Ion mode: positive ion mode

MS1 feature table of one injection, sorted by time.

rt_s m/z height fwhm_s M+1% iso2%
939 644.613 4.6e1 16 - -
939 512.515 3.9e1 10 44 -
939 546.502 3.8e1 13 - -
939 688.666 3.6e1 6 - -
939 619.595 3.5e1 8 - -
939 555.555 2.8e1 5 - -
939 484.481 2.3e1 4 - -
939 561.515 2.0e1 11 - -
939 568.572 5.7e1 6 - -
939 565.547 3.9e1 13 - -
939 579.555 3.2e1 4 - -
939 603.561 3.1e1 13 - -
939 661.446 2.3e1 4 - -
940 338.338 6.4e1 10 - -
940 624.641 5.0e1 4 - -
940 573.400 4.8e1 3 - -
940 508.480 3.6e1 4 - -
940 553.541 3.5e1 7 - -
940 496.486 2.8e1 3 - -
940 494.471 2.5e1 3 - -
940 609.598 2.4e1 4 - -
940 518.464 2.3e1 6 - -
940 243.882 5.2e1 4 - -
940 520.475 3.5e1 5 - -
940 525.513 3.4e1 22 - -
940 595.600 3.2e1 11 - -
940 651.666 3.2e1 3 - -
940 665.668 2.7e1 10 - -
941 572.390 8.9e1 3 - -
941 576.540 7.4e1 70 - -
941 932.618 7.1e1 6 - -
941 648.638 4.8e1 4 - -
941 593.566 3.7e1 4 - -
941 617.421 3.0e1 2 - -
941 527.536 2.8e1 9 - -
941 625.637 2.6e1 8 - -
941 427.294 2.3e1 5 - -
941 535.492 2.2e1 6 - -
941 103.956 2.0e1 12 - -
941 932.627 7.3e1 8 - -
941 590.554 7.3e1 9 - -
941 602.564 5.4e1 9 - -
941 542.550 3.5e1 5 - -
941 649.653 3.2e1 6 - -
941 556.578 2.7e1 6 - -
942 529.360 4.9e1 5 - -
942 650.649 6.4e1 17 - -
942 672.634 4.3e1 7 - -
942 577.547 3.7e1 7 - -
942 605.575 3.6e1 4 - -
942 182.961 3.6e1 18 - -
942 617.411 3.3e1 4 - -
942 692.709 3.1e1 7 - -
942 647.627 2.7e1 7 - -
942 661.630 2.7e1 9 - -
943 636.630 5.6e1 7 - -
943 574.520 5.1e1 6 - -
943 596.609 4.6e1 8 - -
943 607.584 4.3e1 11 - -
943 628.567 3.8e1 12 - -
943 492.448 2.1e1 3 - -
943 536.508 6.5e1 29 - -
943 676.662 5.8e1 11 - -
943 522.502 5.0e1 22 - -
943 638.652 4.2e1 6 - -
943 563.528 3.7e1 15 - -
943 215.123 2.4e1 7 - -
943 509.478 2.2e1 9 - -
943 273.166 2.2e1 15 - -
944 552.545 8.7e1 8 - -
944 510.502 4.6e1 10 - -
944 484.479 3.1e1 5 - -
944 583.599 2.4e1 7 - -
944 427.307 2.3e1 8 - -
944 584.597 2.3e1 4 - -
944 673.645 2.2e1 4 - -
944 693.687 2.1e1 5 - -
945 365.264 9.1e1 7 29 -
945 660.634 5.6e1 17 - -
945 510.491 5.0e1 6 - -
945 508.475 4.3e1 5 - -
945 555.554 2.8e1 5 - -
945 537.510 2.6e1 6 - -
945 568.435 2.6e1 3 - -
945 600.409 2.2e1 4 - -
945 590.560 7.4e1 9 - -
945 562.526 6.5e1 25 - -
945 548.513 6.3e1 38 - -
945 573.395 3.9e1 6 - -
945 413.266 3.7e1 8 - -
945 708.714 2.7e1 4 - -
945 694.719 2.6e1 3 - -
945 758.562 2.0e1 7 - -
946 594.588 7.3e1 29 - -
946 568.570 7.3e1 10 - -
946 632.608 5.5e1 10 - -
946 596.600 5.5e1 7 - -
946 976.569 5.5e1 4 - -
946 662.646 5.1e1 9 65 -
946 624.637 4.7e1 6 - -
946 579.563 4.4e1 6 - -
946 406.325 4.3e1 7 - -
946 633.603 3.8e1 10 - -
946 637.640 3.6e1 4 - -
946 687.632 2.3e1 4 - -
946 284.908 2.0e1 6 - -
946 538.525 7.1e1 29 - -
946 591.553 5.1e1 4 - -
946 406.330 5.1e1 5 - -
946 577.541 4.4e1 11 - -
946 813.503 4.4e1 4 75 -
946 674.646 4.2e1 6 - -
946 586.526 3.7e1 7 - -
946 600.546 3.7e1 6 - -
946 977.548 2.8e1 3 - -
946 715.188 2.1e1 7 - -
947 646.610 5.4e1 5 - -
947 624.622 5.1e1 6 - -
947 537.518 3.4e1 6 - -
947 598.616 3.2e1 14 - -
947 142.990 2.8e1 16 - -
947 612.641 2.5e1 4 - -
947 716.701 2.3e1 4 - -
947 521.485 2.2e1 5 - -
947 588.547 5.3e1 15 - -
947 399.207 4.5e1 4 - -
947 649.640 3.7e1 4 - -
947 603.549 3.4e1 4 - -
947 645.600 3.3e1 9 - -
947 549.507 3.3e1 4 - -
947 493.229 2.9e1 6 - -
947 498.504 2.8e1 7 - -
947 698.662 2.8e1 5 - -
947 313.275 2.5e1 3 - -
947 245.878 2.0e1 13 - -
948 554.551 6.7e1 4 - -
948 529.371 4.9e1 7 - -
948 551.523 4.1e1 4 - -
948 493.223 3.4e1 4 - -
948 482.463 3.2e1 10 41 -
948 597.598 2.4e1 7 - -
948 639.658 2.3e1 4 - -
948 165.994 2.1e1 4 - -
948 566.561 8.2e1 20 - -
948 554.557 7.8e1 29 - -
948 575.531 3.1e1 14 - -
948 541.556 2.9e1 5 - -
949 524.512 6.0e1 25 - -
949 632.593 5.3e1 5 - -
949 678.688 4.4e1 8 - -
949 623.613 3.6e1 7 - -
949 617.575 3.6e1 9 - -
949 626.645 2.7e1 4 - -
949 691.676 2.4e1 6 - -
949 522.491 5.2e1 12 - -
949 658.618 4.7e1 6 - -
949 637.632 4.0e1 6 - -
949 672.636 3.7e1 5 - -
949 675.658 2.5e1 22 - -
950 676.648 4.4e1 6 - -
950 572.507 2.7e1 6 - -
950 643.591 2.4e1 5 - -
950 582.587 6.4e1 11 - -
950 520.483 3.8e1 16 - -
950 556.564 3.6e1 5 - -
950 464.399 2.7e1 4 - -
950 625.641 2.5e1 2 - -
950 651.662 2.5e1 8 - -
951 662.652 6.2e1 16 49 -
951 584.599 3.2e1 7 - -
951 689.480 3.0e1 7 - -
951 677.667 2.9e1 3 - -
951 513.520 2.5e1 7 - -
951 540.544 6.0e1 36 - -
951 510.495 4.8e1 10 - -
951 579.555 4.3e1 4 - -
951 670.623 3.7e1 5 - -
951 975.553 3.4e1 4 - -
951 668.594 2.9e1 5 - -
951 661.643 2.5e1 4 - -
951 639.648 2.5e1 3 - -
951 500.516 2.3e1 4 - -
952 608.605 8.7e1 22 - -
952 636.631 6.2e1 13 - -
952 485.340 5.3e1 11 - -
952 551.530 4.4e1 11 - -
952 595.595 3.9e1 4 - -
952 600.553 3.3e1 4 - -
952 679.683 2.5e1 4 - -
952 716.691 2.4e1 8 - -
952 528.530 2.2e1 5 - -
952 184.983 6.4e1 6 - -
952 648.634 5.9e1 11 - -
952 507.269 4.2e1 5 - -
952 542.560 3.3e1 12 - -
952 531.262 2.9e1 5 - -
953 550.528 7.3e1 22 - -
953 633.608 3.8e1 10 - -
953 558.495 3.3e1 8 - -
953 617.562 3.3e1 5 - -
